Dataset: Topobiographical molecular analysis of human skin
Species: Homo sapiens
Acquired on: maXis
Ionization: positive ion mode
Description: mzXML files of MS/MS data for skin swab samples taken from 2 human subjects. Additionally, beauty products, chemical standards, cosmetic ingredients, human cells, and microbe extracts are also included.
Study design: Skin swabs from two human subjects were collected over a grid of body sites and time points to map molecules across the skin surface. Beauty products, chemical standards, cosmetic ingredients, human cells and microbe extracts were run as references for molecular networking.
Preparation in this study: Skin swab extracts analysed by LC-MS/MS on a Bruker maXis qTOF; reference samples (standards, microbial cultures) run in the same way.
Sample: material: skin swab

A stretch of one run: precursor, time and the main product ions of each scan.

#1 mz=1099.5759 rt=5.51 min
107.090;369
117.071;707
129.069;353
143.083;476
181.101;407
206.108;484
219.118;400
221.134;599
245.134;384
299.176;415
337.108;361
357.222;338
417.246;476
418.240;607
537.289;423
559.266;353
619.286;392
739.328;715
740.338;576
799.350;999
801.359;384
859.366;553
860.378;438
919.393;515
920.382;361
979.424;592
1095.502;507
1096.500;822

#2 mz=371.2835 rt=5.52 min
93.077;301
105.070;561
109.105;301
110.971;328
125.097;369
127.111;890
135.076;315
163.077;328
165.125;328
171.101;548
183.036;301
186.058;328
189.110;999
195.137;616
211.133;328
249.092;328
253.107;383
275.237;356
277.034;328
283.106;301
286.105;301
289.170;301
298.326;301
318.309;342
348.724;342
349.668;356
355.076;383
369.061;301

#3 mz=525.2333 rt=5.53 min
107.048;657
121.102;628
123.040;999
145.103;970
149.088;599
154.016;599
203.110;628
212.070;657
237.149;628
242.048;599
265.806;685
308.259;657
337.264;885
365.140;599
417.093;685
425.828;657
442.263;628
465.228;628
470.703;770
473.358;657
489.368;657
507.242;685
509.328;628
511.330;657
521.306;657
522.237;628
523.258;713
523.308;628

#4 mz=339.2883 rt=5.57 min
163.073;43
241.986;33
302.177;31
305.094;32
337.105;999

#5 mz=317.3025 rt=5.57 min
105.033;429
106.037;82
111.117;73
116.999;45
123.117;82
125.133;125
137.134;76
141.125;65
149.059;999
150.062;311
155.104;60
155.143;73
161.096;47
161.128;71
163.147;56
165.158;45
179.140;86
189.158;48
190.077;50
235.245;61
245.226;110
246.227;73
253.253;67
263.234;132
279.233;86
281.247;198
297.298;80
299.258;82

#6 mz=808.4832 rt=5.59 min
94.073;162
95.054;174
108.100;162
117.069;247
129.069;373
145.101;247
148.093;174
157.100;205
159.118;247
169.102;415
173.132;211
181.102;433
182.109;229
184.996;162
251.179;740
311.203;518
367.219;223
371.220;547
395.234;162
431.246;626
453.234;162
489.117;186
491.262;193
513.239;259
671.329;198
731.350;999
732.351;770
733.361;168

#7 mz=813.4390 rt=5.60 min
105.069;500
109.065;406
117.072;662
119.084;372
129.070;406
133.102;500
141.067;488
143.086;673
145.101;465
157.102;348
169.102;476
175.121;372
181.097;406
195.116;999
196.124;348
209.130;743
219.120;360
223.147;406
251.180;999
333.182;372
453.234;534
488.395;406
493.542;348
513.250;418
573.264;523
634.302;395
663.338;441
811.343;383

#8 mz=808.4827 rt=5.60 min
91.054;136
105.069;256
115.053;173
119.087;215
155.083;161
183.113;136
185.133;178
197.134;169
207.120;153
209.131;219
251.178;334
252.184;190
311.200;301
312.208;140
367.162;136
371.220;318
372.227;202
431.245;619
432.239;252
488.397;157
491.271;289
492.263;334
513.242;149
551.280;149
671.324;260
731.351;999
732.349;772
733.356;239

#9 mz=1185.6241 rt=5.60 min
131.084;304
187.112;320
209.131;328
219.121;336
273.158;437
383.236;328
443.264;515
503.273;296
504.276;414
563.298;570
645.305;390
705.326;507
706.324;351
765.337;437
825.372;952
885.388;507
886.391;375
945.417;648
946.404;515
1005.418;492
1006.429;788
1065.452;999
1066.456;726
1067.434;375
1125.472;359
1126.488;453
1127.494;351
1181.536;398

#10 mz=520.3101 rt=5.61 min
105.033;198
117.090;213
119.083;76
121.026;70
143.056;73
149.018;73
157.108;76
163.075;999
164.078;143
180.118;70
181.035;73
196.013;82
207.063;104
211.087;73
211.205;85
221.118;207
227.168;70
233.198;82
261.114;119
277.064;76
282.157;82
285.114;70
337.186;82
365.100;70
369.131;104
419.232;82
469.356;73
498.490;76

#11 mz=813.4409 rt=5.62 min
93.072;385
107.085;556
128.062;585
130.076;371
131.084;485
133.099;485
143.088;513
167.085;513
169.098;528
190.132;385
195.114;842
251.179;999
270.195;385
311.199;528
371.224;471
409.238;371
432.244;542
447.156;371
453.222;513
469.199;457
513.241;457
514.250;428
573.280;656
633.303;485
693.288;442
753.333;414
809.398;414
811.407;485

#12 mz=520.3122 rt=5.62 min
105.033;498
117.092;205
119.079;107
123.079;88
131.090;75
147.122;85
149.021;120
163.076;999
164.078;127
187.106;78
192.118;94
205.059;75
217.117;91
221.115;94
222.124;81
240.221;78
277.193;78
313.151;81
323.145;107
337.271;85
362.131;78
369.136;94
387.216;78
499.492;91
503.230;88
507.123;91
507.492;163
517.369;91

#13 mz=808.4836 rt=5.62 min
91.055;341
105.070;383
119.087;300
129.071;350
135.117;258
141.069;325
159.118;358
177.097;225
182.109;358
183.113;241
187.104;233
213.105;225
214.119;241
251.182;633
264.127;250
311.208;483
327.182;225
371.228;366
393.217;241
431.244;774
432.240;366
453.217;275
491.266;250
495.359;441
551.279;250
731.351;999
732.348;658
733.356;250

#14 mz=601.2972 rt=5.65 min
103.052;97
140.089;101
175.110;125
192.127;109
229.096;109
261.110;595
278.227;105
280.127;109
306.666;105
337.094;138
342.185;101
365.135;999
366.138;360
387.271;101
407.052;138
416.306;113
445.220;101
453.243;117
459.210;101
474.546;117
509.724;101
510.694;105
519.169;105
521.320;101
531.240;129
563.240;101
592.381;101
599.392;133

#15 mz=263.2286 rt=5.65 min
109.105;116
119.083;51
121.099;62
133.105;39
139.070;53
149.089;49
176.968;55
181.053;51
184.027;46
187.027;60
193.118;46
201.185;49
203.176;60
207.076;51
209.044;44
209.156;46
227.117;46
229.000;60
261.109;999

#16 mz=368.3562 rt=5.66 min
99.041;215
106.085;579
137.091;224
153.026;168
171.134;205
193.159;187
216.128;177
250.076;177
250.107;196
267.015;159
267.154;215
277.221;345
280.260;252
290.134;271
307.267;691
308.270;177
331.214;187
339.182;205
347.197;187
356.223;205
365.195;205
366.137;999

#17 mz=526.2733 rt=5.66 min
143.083;682
143.106;560
157.103;585
163.108;585
177.129;731
217.149;634
228.125;560
230.147;560
261.109;853
283.153;634
292.234;585
303.032;804
305.096;999
317.962;585
339.105;609
396.073;560
400.198;804
455.070;634
457.369;731
474.970;560
476.289;560
477.261;585
477.296;585
489.249;536
490.380;536
490.433;634
507.285;585
507.345;804

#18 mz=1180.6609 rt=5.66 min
128.068;237
129.072;311
147.079;222
205.098;200
209.133;326
221.133;340
233.137;259
243.122;318
245.127;296
269.129;207
301.159;281
443.263;296
444.262;207
503.277;229
540.209;229
623.325;222
765.343;326
803.389;244
825.370;385
826.361;266
885.399;340
945.411;999
946.407;400
1005.433;385
1006.445;481
1065.459;392
1066.458;259
1125.473;311

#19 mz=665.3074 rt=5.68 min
109.065;56
125.095;61
132.988;65
134.106;58
149.104;80
169.096;73
225.120;61
228.131;58
231.144;68
238.130;63
274.153;61
293.190;61
329.137;58
337.102;791
338.105;373
351.120;999
352.124;281
353.122;65
364.196;68
427.113;56
475.959;56
486.487;61
507.387;61
508.189;58
578.259;63
627.436;58
663.364;75
663.425;82

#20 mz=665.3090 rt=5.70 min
109.100;33
136.083;38
145.098;35
159.116;51
197.131;35
205.098;35
209.153;33
223.132;36
247.126;39
249.052;33
337.104;955
338.111;280
338.227;36
339.111;73
351.121;999
352.123;219
353.132;88
353.202;42
451.662;38
470.246;41
510.267;42
520.227;36
579.986;36
600.232;45
605.259;38
615.365;44
662.364;51
663.362;53

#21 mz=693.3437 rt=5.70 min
91.997;56
101.062;58
119.089;66
127.073;64
171.118;76
241.131;58
241.161;69
336.197;56
337.100;64
340.120;61
349.155;61
349.973;61
351.121;458
352.130;221
353.137;119
365.135;999
366.138;254
367.142;86
397.324;69
417.248;56
431.282;56
459.751;56
483.820;56
540.422;71
579.359;58
627.684;76
647.721;61
690.280;64

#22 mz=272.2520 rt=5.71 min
90.054;869
95.085;429
109.101;700
110.106;130
115.082;99
123.117;102
124.116;88
135.117;77
137.133;70
146.125;70
149.055;74
155.084;91
163.146;77
165.164;236
183.174;999
184.180;264
191.146;74
193.198;116
207.056;99
207.179;84
215.068;77
233.076;81
236.207;74
245.189;81
252.204;81
254.210;200
255.213;120
267.059;81

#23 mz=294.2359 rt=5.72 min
109.026;777
117.995;888
119.085;851
120.092;777
135.117;999
141.126;925
151.074;888
151.113;851
155.076;814
167.150;703
177.165;592
178.130;851
178.994;851
195.109;703
219.174;740
249.219;703
254.091;814
257.190;703
259.203;814
271.057;851
275.161;777
275.195;555
276.191;777
278.230;666
292.197;703

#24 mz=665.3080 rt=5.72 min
155.084;64
157.997;70
166.080;67
172.920;67
189.089;67
227.171;76
229.078;64
235.148;73
266.173;76
272.007;73
275.078;73
310.672;79
337.103;862
338.107;366
351.120;999
352.123;338
353.022;76
365.140;73
373.256;76
409.201;67
418.707;70
438.275;70
479.270;67
492.302;67
498.275;76
587.323;67
594.420;73
652.420;88

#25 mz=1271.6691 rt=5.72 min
171.116;182
194.103;178
223.148;173
324.175;205
441.239;169
469.277;420
529.294;196
590.308;173
650.341;224
731.332;283
791.352;306
851.394;278
911.410;255
971.432;392
972.427;196
1031.444;260
1091.473;620
1092.466;370
1093.456;237
1151.488;999
1152.481;383
1152.496;274
1153.496;351
1211.513;552
1212.509;338
1213.525;187
1267.590;297
1268.570;306

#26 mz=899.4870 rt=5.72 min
93.070;439
95.085;383
121.101;355
129.071;411
131.080;392
143.089;439
179.090;336
193.104;327
195.111;420
198.139;355
207.118;477
223.142;420
277.196;999
278.205;308
337.220;514
397.245;308
419.223;327
480.230;299
518.264;327
539.262;336
599.283;374
624.285;402
659.305;673
779.330;346
818.388;486
895.441;402
896.443;542
897.360;495

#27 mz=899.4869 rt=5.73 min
91.055;426
119.085;487
129.068;426
131.087;511
145.100;524
147.119;426
159.117;524
161.096;426
167.082;511
171.114;779
193.102;463
197.132;451
209.130;670
221.131;621
223.149;463
277.197;913
337.217;755
419.217;487
479.248;999
539.260;633
599.280;524
659.298;487
719.323;633
818.390;694
819.401;584
895.435;670
896.452;694
897.441;548

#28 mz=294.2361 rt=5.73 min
96.980;552
105.066;425
111.084;404
123.120;489
135.080;489
142.980;510
149.099;574
149.128;447
151.108;425
157.098;552
165.110;595
167.129;425
170.152;531
195.132;425
217.196;552
219.217;468
223.105;617
235.078;489
250.195;468
265.218;425
275.196;425
276.196;468
276.253;425
277.176;447
277.208;999
278.217;447
281.203;468
292.198;447

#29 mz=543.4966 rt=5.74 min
91.053;75
107.087;66
123.080;69
124.115;60
161.093;63
187.041;92
219.123;57
221.155;60
231.119;60
233.075;95
251.130;60
261.217;69
271.172;57
272.222;999
273.226;270
274.233;103
279.157;60
289.139;57
305.139;60
331.185;69
337.104;192
338.110;100
367.242;92
424.483;69
481.016;69
507.488;63
524.134;63
541.342;77

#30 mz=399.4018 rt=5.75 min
296.294;999
297.297;208

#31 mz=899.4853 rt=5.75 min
105.072;773
119.086;790
129.070;870
131.085;467
133.098;516
143.085;483
145.098;612
147.121;999
168.092;435
171.109;500
180.089;596
197.135;677
207.117;500
220.122;677
235.142;564
249.167;564
277.197;660
278.195;532
337.224;580
391.177;451
419.219;548
479.238;822
539.258;838
719.327;516
847.375;532
897.365;548
897.419;532
897.515;451

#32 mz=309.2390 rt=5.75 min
95.083;66
97.067;69
105.034;92
111.042;66
113.094;76
113.988;85
115.050;72
123.042;204
125.098;76
139.110;69
147.115;79
149.091;66
169.029;72
193.123;999
194.129;177
205.122;79
210.965;79
217.085;69
223.134;69
229.023;72
229.195;76
272.115;72
275.200;72
291.193;108
293.207;128
296.132;82
307.139;72
307.181;92

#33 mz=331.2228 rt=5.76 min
97.964;36
105.033;346
105.076;50
107.034;34
113.096;36
115.114;41
118.914;45
118.996;34
121.064;36
123.082;40
139.110;41
141.115;36
149.059;999
150.063;126
151.061;38
155.099;34
164.069;47
211.243;38
221.232;49
239.128;36
242.073;47
243.089;41
247.216;41
262.745;50
270.050;38
295.236;36
314.310;36
315.195;47

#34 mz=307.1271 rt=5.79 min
99.083;42
107.086;41
109.028;55
109.101;55
125.097;76
135.081;83
149.065;41
149.089;37
151.109;55
153.091;102
163.075;302
164.079;75
165.091;161
165.117;45
171.101;81
177.130;110
179.106;68
209.120;41
223.090;41
226.171;39
245.189;84
255.068;39
262.079;44
263.200;240
264.201;39
290.809;42
291.194;999
292.198;88

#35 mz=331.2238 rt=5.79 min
85.874;38
105.033;306
106.040;41
117.063;36
119.075;41
127.033;36
149.059;999
149.088;50
150.064;84
189.089;38
199.137;43
211.173;38
212.099;36
233.088;39
249.221;36
259.203;34
261.191;44
270.246;34
279.231;41
287.202;41
288.295;38
289.149;34
293.190;38
295.233;34
298.130;39
312.034;34
318.153;38
329.184;43

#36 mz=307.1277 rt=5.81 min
105.034;225
105.071;183
107.085;176
118.077;162
125.100;162
127.040;176
141.089;197
152.080;148
153.095;190
157.121;148
161.098;148
163.075;999
165.089;296
171.095;169
175.110;155
179.106;274
181.120;169
193.117;162
196.094;162
214.078;155
214.101;204
247.207;169
289.153;282
291.194;478
294.690;155
295.093;176
298.144;176
305.164;282

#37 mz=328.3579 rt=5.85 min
97.063;67
105.034;224
139.110;65
149.059;192
161.133;67
163.075;62
163.144;67
167.183;76
185.132;59
192.069;57
214.090;76
228.098;54
239.231;59
267.163;54
268.256;57
277.074;54
280.304;105
282.080;65
284.091;67
284.187;62
292.294;57
293.044;57
293.282;51
295.193;65
310.309;999
310.353;62
311.308;197
326.344;62

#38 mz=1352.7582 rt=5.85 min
107.052;200
120.088;250
129.070;225
213.130;200
221.129;216
223.108;208
227.140;208
274.176;216
325.239;208
341.192;333
497.308;225
573.312;225
573.383;216
615.326;300
675.339;225
735.383;441
751.816;216
937.425;383
997.426;316
1057.464;458
1058.467;300
1117.476;292
1177.499;558
1178.521;275
1237.526;866
1238.519;341
1297.551;999
1298.561;466

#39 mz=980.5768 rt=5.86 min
117.069;550
119.085;586
131.086;394
141.066;412
145.100;770
155.087;284
157.102;293
168.094;367
169.104;394
181.101;348
197.133;385
205.099;550
207.115;348
221.130;266
233.129;330
303.214;467
363.233;596
423.250;486
483.266;367
505.256;385
565.274;385
603.315;403
685.323;330
805.368;348
843.381;275
865.376;284
903.409;999
904.429;578

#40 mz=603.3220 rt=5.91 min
105.034;94
113.113;49
130.165;54
167.132;49
259.093;85
261.110;999
262.113;134
271.218;58
276.158;54
308.029;56
347.174;51
354.177;58
365.136;839
366.143;272
377.277;54
384.681;58
391.197;56
395.167;51
427.104;69
428.215;60
429.710;51
430.716;56
431.207;65
435.205;51
570.326;58
587.759;51
601.370;54
601.455;76

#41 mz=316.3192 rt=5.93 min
97.065;37
105.033;409
105.070;41
106.039;41
106.086;199
107.038;37
121.099;37
133.098;34
149.059;999
150.064;171
151.064;39
152.984;37
178.128;41
179.001;39
180.003;47
197.122;37
197.977;37
199.132;39
209.015;41
239.122;41
243.210;36
255.237;66
261.204;41
314.109;43
314.286;36

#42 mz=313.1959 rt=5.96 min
105.033;310
106.038;49
113.058;43
116.992;47
119.086;51
127.076;47
127.107;39
132.974;39
149.060;999
150.060;120
151.043;41
155.138;41
159.992;43
165.125;71
177.126;51
181.128;49
193.085;49
195.134;57
201.038;45
212.024;45
213.107;80
249.039;43
257.104;71
259.052;43
277.224;51
278.220;45
281.216;45
289.156;57

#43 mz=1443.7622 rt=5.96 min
142.073;193
193.098;252
197.131;395
207.119;210
208.118;193
219.118;269
277.150;193
286.175;202
299.202;202
351.161;202
641.346;227
643.345;227
761.375;210
1143.494;227
1203.536;235
1204.522;361
1263.547;882
1264.528;244
1265.535;269
1265.638;202
1323.569;697
1324.579;479
1383.583;915
1384.597;999
1385.589;554
1386.546;252
1440.648;210
1441.647;395

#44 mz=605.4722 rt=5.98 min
121.065;95
125.102;99
133.089;95
146.101;122
193.123;103
199.137;95
233.186;99
261.110;498
262.113;162
267.052;99
271.096;111
275.233;103
277.215;174
295.205;103
331.189;107
332.253;95
337.101;276
354.200;95
365.136;999
366.139;411
367.140;130
412.372;95
419.346;107
518.745;103
596.878;213
597.400;158
603.350;126
603.400;249

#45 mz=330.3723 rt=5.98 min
105.034;182
106.042;37
119.046;33
121.064;35
129.074;40
149.059;999
150.065;82
153.129;33
157.098;37
203.059;33
245.077;33
282.313;37
289.183;38
294.324;40
296.310;33
312.328;135

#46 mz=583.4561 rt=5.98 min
121.061;500
122.061;375
133.084;609
144.075;406
147.086;406
177.113;952
215.182;484
229.132;390
233.191;812
243.117;390
277.219;437
295.096;437
312.195;390
337.107;468
376.254;375
407.221;375
518.810;500
522.797;390
527.297;437
547.721;390
568.305;547
574.878;999
575.374;656
575.381;828
575.881;531
577.355;484
578.359;437
581.318;406

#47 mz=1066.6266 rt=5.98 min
102.937;432
107.086;513
129.071;594
130.072;472
133.068;351
145.099;472
155.090;607
163.072;364
167.088;701
179.095;391
183.125;513
213.157;445
219.130;364
221.137;418
223.150;513
224.131;364
449.271;418
531.271;378
651.325;513
711.334;999
751.282;405
771.365;567
831.382;513
891.411;729
897.283;378
989.468;378
990.464;459
1063.709;607

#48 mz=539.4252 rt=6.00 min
101.062;170
133.085;347
134.091;163
135.046;191
168.107;163
177.112;319
204.097;198
205.161;170
221.149;191
233.191;482
245.198;170
277.216;368
410.884;163
412.292;177
451.232;234
453.222;184
485.759;163
487.276;170
516.257;170
523.324;241
523.406;241
528.558;191
530.855;992
531.358;999
531.864;241
532.330;177
533.331;397
537.332;220

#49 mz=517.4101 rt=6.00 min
121.064;212
133.083;233
147.079;112
149.096;112
153.181;121
199.126;104
221.137;108
233.191;177
277.214;134
323.713;112
342.195;112
389.774;112
397.169;138
407.201;112
452.780;220
453.276;173
455.243;151
456.251;156
479.310;117
480.336;177
499.338;117
500.007;112
508.840;999
509.340;601
509.848;432
511.321;329
511.818;264
515.290;125

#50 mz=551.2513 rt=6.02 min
105.033;206
106.037;37
133.091;37
149.021;37
149.059;999
150.063;109
163.073;65
164.083;63
165.106;48
189.110;44
193.087;272
194.090;151
205.124;51
233.073;41
268.924;39
269.100;44
334.700;41
338.109;49
340.953;46
341.101;107
343.104;56
351.151;39
385.131;80
386.144;44
390.238;42
401.161;41
497.769;42
548.355;42

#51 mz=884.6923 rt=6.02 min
107.046;333
117.087;225
119.046;225
133.066;225
133.088;459
137.096;216
147.082;234
148.092;207
149.130;207
174.099;207
200.104;243
209.112;207
233.190;999
235.129;225
251.193;216
263.093;216
277.210;468
475.191;234
498.674;234
507.293;216
531.217;243
560.761;225
600.041;225
653.451;225
777.450;234
807.860;216
824.394;225
867.566;513
